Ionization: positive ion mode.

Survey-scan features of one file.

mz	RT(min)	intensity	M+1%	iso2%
537.180	15.00	2.3e1	-	-
700.657	15.00	2.0e1	-	-
494.455	15.01	5.3e1	-	-
339.154	15.01	4.6e1	-	-
456.438	15.01	2.5e1	-	-
433.222	15.01	1.9e1	-	-
651.621	15.01	1.9e1	-	-
552.527	15.02	5.5e1	-	-
532.472	15.02	3.9e1	-	-
596.601	15.02	3.8e1	-	-
376.308	15.03	8.9e1	-	-
243.881	15.03	7.3e1	-	-
546.490	15.03	5.0e1	52	-
506.461	15.03	5.0e1	-	-
354.330	15.03	4.1e1	-	-
662.643	15.03	3.1e1	-	-
313.897	15.03	2.1e1	-	-
543.180	15.04	3.2e1	-	-
595.597	15.04	3.1e1	-	-
478.428	15.04	2.4e1	-	-
501.352	15.04	2.1e1	-	-
141.974	15.04	8.5e1	-	-
282.274	15.04	7.4e1	-	-
496.476	15.04	6.0e1	-	-
594.574	15.04	5.0e1	-	-
650.639	15.04	4.2e1	-	-
588.534	15.04	4.2e1	-	-
245.873	15.04	3.0e1	-	-
511.489	15.04	2.8e1	-	-
537.502	15.04	2.8e1	-	-
563.519	15.04	2.7e1	-	-
663.636	15.04	1.8e1	-	-
482.453	15.05	5.6e1	-	-
622.610	15.05	4.3e1	-	-
492.442	15.05	3.7e1	-	-
600.520	15.05	3.2e1	-	-
609.586	15.05	3.1e1	-	-
535.489	15.05	3.0e1	-	-
271.086	15.05	2.4e1	-	-
661.616	15.05	1.9e1	-	-
528.527	15.05	1.9e1	-	-
548.501	15.06	7.4e1	-	-
314.267	15.06	3.9e1	-	-
480.445	15.06	3.8e1	-	-
637.613	15.06	2.3e1	-	-
156.985	15.06	1.8e1	-	-
629.167	15.06	1.8e1	-	-
576.527	15.07	4.8e1	-	-
598.455	15.07	3.0e1	-	-
573.500	15.07	2.3e1	-	-
603.382	15.07	2.0e1	-	-
690.666	15.07	1.9e1	-	-
604.562	15.08	5.0e1	-	-
532.464	15.08	4.3e1	-	-
624.617	15.08	3.7e1	59	-
674.632	15.08	3.3e1	-	-
660.619	15.08	3.2e1	-	-
518.452	15.08	3.1e1	-	-
114.014	15.08	2.9e1	-	-
523.487	15.08	2.9e1	-	-
635.610	15.08	2.2e1	-	-
631.581	15.08	2.0e1	-	-
622.604	15.09	4.6e1	-	-
634.621	15.09	4.1e1	-	-
644.590	15.09	3.9e1	-	-
577.528	15.09	3.3e1	-	-
591.546	15.09	2.9e1	-	-
676.647	15.09	2.4e1	-	-
533.480	15.09	1.9e1	-	-
541.177	15.09	9.0e1	-	-
282.270	15.09	5.3e1	-	-
539.521	15.09	3.3e1	-	-
673.629	15.09	2.1e1	-	-
101.963	15.09	2.0e1	-	-
183.957	15.09	2.0e1	-	-
508.469	15.10	6.7e1	-	-
590.542	15.10	4.7e1	-	-
580.184	15.10	3.2e1	-	-
138.970	15.10	3.2e1	-	-
302.969	15.10	2.9e1	-	-
483.258	15.10	2.7e1	-	-
449.255	15.10	2.5e1	-	-
506.451	15.11	5.7e1	-	-
448.237	15.11	4.8e1	-	-
498.493	15.11	4.5e1	-	-
579.544	15.11	3.4e1	-	-
530.456	15.11	2.9e1	-	-
309.289	15.11	2.6e1	-	-
100.956	15.11	2.4e1	-	-
666.661	15.11	2.1e1	-	-
643.582	15.11	1.9e1	-	-
668.595	15.11	1.7e1	-	-
641.098	15.12	2.1e1	-	-
496.462	15.13	5.7e1	-	-
648.627	15.13	4.6e1	-	-
636.612	15.13	4.0e1	-	-
600.526	15.13	3.7e1	-	-
540.184	15.13	3.2e1	-	-
509.473	15.13	3.0e1	-	-
542.184	15.13	3.0e1	-	-
582.220	15.13	1.9e1	-	-
243.875	15.14	6.8e1	-	-
311.247	15.14	6.6e1	-	-
115.962	15.14	6.3e1	-	-
563.510	15.14	4.0e1	-	-
644.604	15.14	3.6e1	-	-
554.413	15.14	2.7e1	-	-
987.464	15.14	2.2e1	-	-
1011.485	15.15	1.9e1	-	-
709.082	15.15	1.9e1	-	-
526.511	15.15	6.6e1	-	-
576.536	15.15	6.2e1	-	-
586.512	15.15	3.2e1	-	-
495.464	15.15	2.8e1	-	-
584.492	15.15	2.6e1	-	-
466.250	15.16	5.2e1	-	-
556.538	15.16	3.5e1	-	-
619.580	15.16	3.2e1	-	-
537.177	15.16	2.4e1	-	-
485.477	15.16	2.0e1	-	-
592.560	15.17	8.0e1	-	-
560.503	15.17	6.7e1	-	-
223.982	15.17	6.6e1	-	-
144.980	15.17	5.3e1	-	-
596.592	15.17	4.6e1	-	-
630.573	15.17	4.2e1	-	-
607.586	15.17	3.3e1	-	-
637.632	15.17	3.1e1	-	-
649.610	15.17	2.4e1	-	-
704.686	15.17	2.0e1	-	-
550.521	15.18	8.9e1	-	-
140.989	15.18	8.9e1	-	-
165.986	15.18	4.8e1	-	-
518.452	15.18	4.3e1	-	-
314.266	15.18	4.2e1	-	-
110.015	15.18	3.5e1	-	-
523.494	15.18	3.3e1	-	-
595.588	15.18	3.3e1	-	-
544.469	15.18	3.2e1	-	-
577.532	15.18	2.7e1	-	-
607.157	15.18	2.7e1	-	-
625.640	15.18	2.6e1	-	-
454.423	15.18	2.3e1	-	-
112.515	15.19	8.8e1	-	-
524.497	15.19	8.0e1	-	-
523.484	15.19	3.5e1	-	-
660.624	15.19	3.4e1	-	-
245.879	15.19	2.7e1	-	-
678.654	15.19	2.5e1	-	-
311.254	15.20	5.4e1	-	-
101.505	15.20	4.9e1	-	-
101.006	15.20	3.8e1	-	-
537.511	15.20	3.7e1	-	-
471.310	15.20	3.6e1	-	-
302.973	15.20	2.6e1	-	-
575.521	15.20	2.4e1	-	-
103.952	15.20	2.3e1	-	-
483.452	15.20	2.1e1	-	-
144.977	15.20	6.1e1	-	-
145.950	15.20	5.3e1	-	-
546.482	15.20	5.2e1	-	-
498.480	15.20	4.6e1	41	-
664.644	15.20	3.2e1	-	-
514.510	15.20	2.3e1	-	-
512.504	15.21	5.7e1	46	-
646.603	15.21	5.5e1	-	-
636.619	15.21	5.1e1	-	-
605.573	15.21	3.9e1	-	-
504.442	15.21	3.3e1	-	-
146.977	15.21	3.1e1	-	-
117.956	15.21	2.6e1	-	-
583.584	15.21	2.6e1	-	-
137.962	15.21	2.0e1	-	-
663.654	15.21	2.0e1	-	-
456.439	15.21	2.0e1	-	-
554.404	15.21	1.8e1	-	-
100.009	15.22	6.4e1	-	-
369.287	15.22	6.2e1	36	-
540.533	15.22	6.1e1	-	-
616.559	15.22	4.1e1	55	-
509.468	15.22	4.0e1	-	-
515.346	15.22	3.8e1	-	-
314.271	15.22	3.0e1	-	-
628.554	15.22	2.8e1	-	-
533.478	15.22	2.3e1	-	-
100.956	15.22	2.2e1	-	-
686.648	15.22	2.1e1	-	-
641.089	15.22	1.7e1	-	-
496.474	15.23	6.9e1	-	-
186.974	15.23	6.4e1	-	-
650.630	15.23	4.9e1	-	-
525.502	15.23	4.2e1	-	-
470.462	15.23	3.7e1	-	-
658.605	15.23	3.6e1	-	-
114.012	15.23	2.8e1	-	-
609.168	15.23	2.7e1	-	-
666.651	15.23	2.5e1	-	-
668.592	15.23	2.2e1	-	-
684.608	15.23	2.1e1	-	-
599.529	15.23	2.1e1	-	-
